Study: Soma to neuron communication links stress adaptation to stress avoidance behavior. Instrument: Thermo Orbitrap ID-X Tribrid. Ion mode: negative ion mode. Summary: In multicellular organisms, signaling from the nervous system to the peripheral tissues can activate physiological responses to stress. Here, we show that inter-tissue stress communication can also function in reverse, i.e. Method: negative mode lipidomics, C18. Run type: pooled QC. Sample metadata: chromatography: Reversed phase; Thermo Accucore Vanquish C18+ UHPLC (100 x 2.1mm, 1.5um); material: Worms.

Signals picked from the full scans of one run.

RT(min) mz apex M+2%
13.22 295.1550 5.0e4 -
13.24 926.6092 3.0e5 18
13.24 718.3141 2.5e5 -
13.27 527.5043 3.5e5 -
13.27 766.5384 1.4e5 -
13.27 847.5807 9.2e4 -
13.30 699.5776 2.1e5 -
13.32 859.6504 2.4e5 -
13.32 685.5043 2.3e5 -
13.35 810.5258 1.7e5 -
13.35 822.5261 1.0e5 -
13.37 774.5643 6.8e4 -
13.37 726.5342 6.4e4 -
13.37 509.2602 5.1e4 -
13.37 257.2121 5.0e4 -
13.40 851.6483 3.1e5 15
13.40 505.2289 6.1e4 -
13.40 660.4969 4.7e4 -
13.40 563.3073 4.7e4 -
13.42 449.3610 1.3e5 -
13.42 619.4427 9.0e4 -
13.42 438.3947 6.9e4 -
13.42 332.1431 6.4e4 -
13.45 543.4628 3.5e5 -
13.45 727.5276 2.1e5 -
13.45 705.3163 1.1e5 -
13.45 860.5413 1.1e5 -
13.45 330.1638 5.7e4 -
13.47 762.5435 4.6e5 16
13.47 852.6113 4.3e5 16
13.47 894.6219 1.6e5 -
13.47 365.2673 7.3e4 -
13.47 845.6366 5.5e4 -
13.47 806.5906 5.4e4 -
13.50 577.4813 6.2e4 -
13.50 798.5643 6.1e4 -
13.50 258.1426 5.0e4 -
13.50 349.1864 4.8e4 -
13.52 772.5490 3.1e5 -
13.52 673.5044 1.8e5 -
13.52 437.3058 1.5e5 -
13.52 635.4889 7.5e4 -
13.55 596.5258 3.2e5 -
13.55 782.5696 2.9e5 -
13.55 736.5282 2.6e5 -
13.55 792.5540 1.5e5 -
13.55 698.5123 1.0e5 -
13.55 393.2126 5.7e4 -
13.57 744.5545 1.8e5 -
13.57 836.5416 1.3e5 -
13.57 729.6246 9.0e4 -
13.57 257.2396 5.6e4 -
13.63 810.5645 2.6e5 14
13.63 628.5523 2.3e5 -
13.63 848.5412 1.4e5 -
13.63 900.5939 4.7e4 -
13.65 906.6217 4.1e5 17
13.65 699.5199 3.9e5 -
13.65 686.2694 1.1e5 -
13.65 718.5297 1.0e5 -
13.65 745.5582 6.8e4 -
13.68 626.5363 3.2e5 -
13.68 723.5202 1.2e5 -
13.68 453.4310 1.2e5 -
13.68 952.6243 9.1e4 -
13.70 762.5435 2.7e5 -
13.70 566.5151 1.6e5 -
13.70 712.5261 8.8e4 -
13.70 274.1012 5.0e4 -
13.73 964.6246 1.6e5 -
13.75 774.5438 2.0e5 -
13.78 429.2855 9.7e4 -
13.78 416.0216 8.2e4 -
13.78 688.5292 7.7e4 -
13.78 345.1188 4.7e4 -
13.80 690.5074 3.7e5 -
13.80 830.5309 3.5e5 17
13.80 939.6642 1.7e5 -
13.80 1498.0638 1.6e5 -
13.80 711.5202 8.2e4 -
13.80 389.1451 6.7e4 -
13.80 397.2957 5.8e4 -
13.80 383.3164 4.9e4 -
13.83 1466.0587 1.6e5 -
13.83 662.5103 1.0e5 -
13.83 748.4833 9.3e4 -
13.83 367.2487 7.7e4 -
13.83 589.3228 5.5e4 -
13.85 699.5199 2.8e5 -
13.85 561.3279 6.7e4 -
13.85 520.2843 5.5e4 -
13.85 446.2476 5.4e4 -
13.85 261.1706 5.0e4 -
13.85 479.2495 4.9e4 -
13.85 427.3425 4.8e4 -
13.88 629.4995 1.7e5 -
13.88 1493.0775 8.9e4 -
13.88 340.2935 6.0e4 -
13.88 474.2863 5.9e4 -
13.88 563.3070 5.5e4 -
13.88 531.2443 4.9e4 -
13.88 405.2490 4.9e4 -
13.88 551.2707 4.8e4 -
13.90 417.2127 2.7e5 -
13.90 1434.0548 1.0e5 -
13.90 257.1756 9.6e4 -
13.90 435.2596 7.5e4 -
13.90 535.3122 6.8e4 -
13.90 623.4890 6.6e4 -
13.90 485.2753 6.0e4 -
13.90 485.3116 5.7e4 -
13.93 1460.0695 3.6e5 38
13.93 1486.0856 3.4e5 45
13.93 824.5414 2.9e5 15
13.93 545.4572 2.3e5 -
13.93 535.2759 1.3e5 -
13.93 773.5708 1.2e5 -
13.93 559.3121 6.1e4 -
13.93 376.1691 5.8e4 -
13.93 353.3058 5.6e4 -
13.93 290.1325 5.5e4 -
13.93 409.3320 5.2e4 -
13.93 437.2025 5.2e4 -
13.93 559.2758 5.0e4 -
13.93 483.3686 4.8e4 -
13.95 774.5648 3.1e5 -
13.95 798.5637 2.1e5 -
13.95 798.5260 1.8e5 -
13.95 1490.1167 1.2e5 -
13.95 747.5540 1.1e5 -
13.95 529.2650 8.1e4 -
13.95 413.2541 7.3e4 -
13.95 315.2176 7.0e4 -
13.95 455.3374 6.8e4 -
13.95 515.3223 5.8e4 -
13.95 605.3176 5.3e4 -
13.95 399.3112 4.8e4 -
13.98 772.5488 4.6e5 -
13.98 519.2809 1.5e5 -
13.98 417.2490 1.2e5 -
13.98 701.5298 7.8e4 -
13.98 713.5573 7.1e4 -
13.98 281.1030 5.6e4 -
13.98 404.2004 5.5e4 -
13.98 781.5538 5.2e4 -
14.01 803.6271 2.2e5 -
14.01 790.4048 1.5e5 -
14.01 914.6092 1.1e5 -
14.01 673.5041 1.1e5 -
14.01 802.5597 7.8e4 -
14.01 762.5434 6.4e4 -
14.01 471.2961 5.7e4 -
14.01 801.5636 5.2e4 -
14.01 469.3168 4.8e4 -
14.01 437.2387 4.8e4 -
14.03 427.2698 5.0e4 -
14.06 373.2592 4.7e4 -
14.08 812.5804 9.7e4 -
14.08 598.5414 9.2e4 -
14.08 830.5907 8.0e4 -
14.08 363.1838 6.6e4 -
14.08 796.5851 5.6e4 -
14.11 362.1908 1.6e5 -
14.11 787.5958 8.1e4 -
14.11 591.3385 6.0e4 -
14.13 926.6091 3.5e5 -
14.13 615.5203 1.8e5 -
14.13 847.5803 9.9e4 -
14.13 896.6366 6.7e4 -
14.13 836.6569 6.1e4 -
14.13 784.5848 5.5e4 -
14.13 499.2909 5.3e4 -
14.16 736.5280 2.8e5 -
14.16 258.1062 5.7e4 -
14.18 704.5231 1.6e5 -
14.18 738.5447 1.3e5 -
14.18 808.5848 1.1e5 -
14.18 649.5045 7.7e4 -
14.18 715.5278 7.1e4 -
14.18 764.5596 6.8e4 -
14.21 848.5412 1.2e5 -
14.21 683.5825 7.0e4 -
14.23 832.5469 1.7e5 -
14.23 653.5721 9.0e4 -
14.26 597.4916 1.6e5 -
14.26 325.3110 4.8e4 -
14.29 915.6407 1.8e5 -
14.29 806.5907 9.9e4 -
14.29 621.4730 8.9e4 -
14.29 376.2054 5.3e4 -
14.31 816.6197 2.5e5 -
14.31 836.6124 6.3e4 -
14.31 727.5465 5.7e4 -
14.31 476.2580 5.7e4 -
14.31 499.3273 4.9e4 -
14.34 798.5258 1.3e5 -
14.34 478.2374 7.0e4 -
14.34 850.5568 7.0e4 -
14.34 573.2914 5.2e4 -
14.34 559.2756 5.0e4 -
14.36 774.5645 4.5e5 -
14.36 685.5623 2.7e5 -
14.36 761.5929 1.7e5 -
14.36 828.5750 1.1e5 -
14.36 682.5621 7.8e4 -
14.36 914.6091 7.2e4 -
14.36 393.1762 5.1e4 -
14.36 402.2211 5.0e4 -
14.39 894.6214 3.6e5 -
14.39 675.5330 2.6e5 -
14.39 305.1241 7.9e4 -
14.39 301.0928 7.5e4 -
14.39 485.2753 6.2e4 -
14.41 661.5045 2.6e5 -
14.41 493.4622 1.2e5 -
14.41 425.2905 6.4e4 -
14.44 896.6376 2.4e5 -
14.44 764.5590 2.4e5 -
14.44 685.5043 1.2e5 -
14.44 675.4750 1.2e5 -
14.44 761.5350 1.1e5 -
14.44 854.6262 8.4e4 -
14.44 682.5044 7.1e4 -
14.44 365.2671 6.7e4 -
14.44 337.2359 6.2e4 -
14.46 313.0783 3.8e5 -
14.46 686.5116 2.2e5 -
14.46 702.4949 2.0e5 -
14.46 642.5673 1.7e5 -
14.46 297.0470 1.3e5 -
14.46 806.5311 1.1e5 -
14.46 940.6243 9.7e4 -
14.46 314.0773 7.3e4 -
14.46 515.3222 5.8e4 -
14.46 531.2443 5.2e4 -
14.49 798.5647 1.1e5 -
14.49 371.2436 9.4e4 -
14.49 908.6381 9.0e4 -
14.49 404.2003 5.5e4 -
14.49 437.2388 4.8e4 -
14.49 323.1862 4.7e4 -
14.51 738.5435 2.7e5 -
14.51 754.5383 2.7e5 -
14.51 794.5319 8.2e4 -
14.51 397.2592 5.6e4 -
14.51 270.2155 5.0e4 -
14.51 589.2862 5.0e4 -
14.51 258.1426 4.7e4 -
14.54 824.5413 4.2e5 -
14.54 1486.0849 2.3e5 -
14.54 415.2334 2.0e5 -
14.54 473.2836 1.6e5 -
14.54 812.5795 1.5e5 -
14.54 451.2182 7.3e4 -
14.54 261.1706 6.0e4 -
14.54 415.1606 5.4e4 -
14.56 762.5432 2.3e5 -
14.56 1474.0853 2.3e5 41
14.56 786.5264 8.3e4 -
14.56 347.2072 7.1e4 -
14.56 411.3113 7.1e4 -
14.56 462.2424 5.8e4 -
14.56 563.2706 5.0e4 -
14.59 685.5982 4.3e5 -
14.59 848.6456 1.9e5 -
14.59 475.2543 1.8e5 -
14.59 843.6302 9.5e4 -
14.59 349.1863 6.5e4 -
14.59 405.2490 6.3e4 -
14.59 483.3324 6.2e4 -
14.59 473.2026 5.8e4 -
14.59 483.3688 5.2e4 -
14.61 1462.0855 3.1e5 43
14.61 623.4891 1.5e5 -
14.61 477.2702 1.4e5 -
14.61 842.6269 1.0e5 -
14.61 884.6368 1.0e5 -
14.61 760.5497 9.6e4 -
14.61 868.5672 9.5e4 -
14.61 297.1706 8.3e4 -
14.61 420.2316 6.6e4 -
14.61 388.2054 6.4e4 -
14.61 499.2909 6.1e4 -
14.61 371.1344 5.4e4 -
14.61 474.2859 5.2e4 -
14.64 259.1549 2.2e5 -
14.64 772.5851 1.8e5 -
14.64 921.6541 1.1e5 -
14.64 816.5748 8.4e4 -
14.64 591.3021 7.1e4 -
14.64 341.1238 6.6e4 -
14.64 509.2601 5.4e4 -
14.64 517.2286 5.0e4 -
14.64 281.1030 4.8e4 -
14.64 551.3074 4.7e4 -
14.67 830.6275 1.2e5 -
14.69 331.2125 5.7e4 -
14.69 801.5283 5.7e4 -
14.72 409.3319 6.2e4 -
14.74 780.5539 3.6e5 -
14.74 844.6060 1.9e5 -
14.74 731.5695 1.9e5 -
14.74 920.6366 6.8e4 -
14.77 725.5357 4.7e5 -
14.77 858.6763 1.3e5 -
14.77 858.6655 9.2e4 -
14.77 834.5779 7.3e4 -
14.77 785.5883 6.2e4 -
14.79 940.6243 4.6e5 16
14.79 457.2439 1.2e5 -
14.79 861.5971 1.1e5 -
14.79 311.1135 5.5e4 -
14.79 353.3058 5.3e4 -
14.79 467.3739 5.0e4 -
14.79 561.3278 4.8e4 -
14.82 642.5679 1.5e5 -
14.82 667.5514 9.1e4 -
14.82 499.2546 4.9e4 -
14.84 688.5262 3.4e5 -
14.84 740.5596 3.0e5 -
14.84 843.6544 6.9e4 -
14.84 314.0098 6.7e4 -
14.87 572.4318 3.4e5 -
14.87 682.5987 2.4e5 -
14.87 637.5047 1.5e5 -
14.87 640.5519 1.5e5 -
14.87 814.5953 8.9e4 -
14.87 355.2122 8.7e4 -
14.89 704.5229 2.8e5 -
14.89 800.5802 9.7e4 -
14.89 828.6112 9.2e4 -
14.89 796.5462 9.0e4 -
14.89 953.6800 8.1e4 -
14.89 559.3485 5.6e4 -
14.89 301.0927 5.3e4 -
14.89 455.3011 4.9e4 -
14.89 337.2361 4.8e4 -
14.92 674.5126 2.5e5 -
14.92 580.5306 7.3e4 -
14.92 325.2747 6.3e4 -
14.92 289.9983 4.8e4 -
14.92 258.1062 4.7e4 -
14.94 812.5417 2.8e5 -
14.94 812.5795 2.1e5 -
14.94 870.5828 1.0e5 -
14.94 403.1606 7.5e4 -
14.94 325.3110 5.3e4 -
14.97 847.6530 2.2e5 42
14.97 945.6325 1.0e5 -
14.97 874.5565 1.0e5 -
14.97 469.2440 5.6e4 -
14.97 457.3167 5.2e4 -
15.00 820.6063 2.7e5 -
15.00 816.5752 1.9e5 -
15.00 808.5467 1.7e5 -
15.00 598.5163 1.1e5 -
15.00 649.5039 8.5e4 -
15.00 268.2362 6.0e4 -
15.00 411.2021 5.5e4 -
15.00 491.2131 4.8e4 -
15.02 543.2809 5.4e4 -
15.02 513.2701 4.9e4 -
15.02 509.2600 4.8e4 -
15.02 478.2737 4.8e4 -
15.05 672.5781 3.1e5 -
15.05 612.5568 1.9e5 -
15.05 850.5570 1.7e5 -
15.05 611.4888 7.7e4 -
15.05 551.2707 5.0e4 -
15.07 899.6457 1.3e5 -
15.07 834.5592 8.2e4 -
15.07 804.5308 7.4e4 -
15.10 690.4948 6.5e4 -
15.10 445.2803 6.0e4 -
15.10 314.0098 5.5e4 -
15.10 437.2387 4.9e4 -
15.10 507.2808 4.7e4 -
15.10 483.3324 4.7e4 -
15.12 843.6916 1.6e5 -
15.12 745.5386 1.2e5 -
15.12 776.5587 1.2e5 -
15.12 782.5316 8.2e4 -
15.12 954.6398 6.4e4 -
15.12 290.1325 5.6e4 -
15.15 851.6713 1.3e5 -
15.15 896.6372 8.6e4 -
15.15 395.3891 7.8e4 -
15.15 447.2596 7.0e4 -
15.15 577.3226 4.9e4 -
15.17 832.5467 2.9e5 -
15.17 842.5903 7.8e4 -
15.17 605.3176 4.8e4 -
15.20 815.5702 1.6e5 -
15.20 822.5617 1.4e5 -
15.20 487.2182 7.7e4 -
15.20 655.5883 7.4e4 -
15.20 459.2961 6.4e4 -
15.20 517.2283 5.4e4 -
15.20 559.3484 5.4e4 -
15.22 780.5537 3.2e5 -
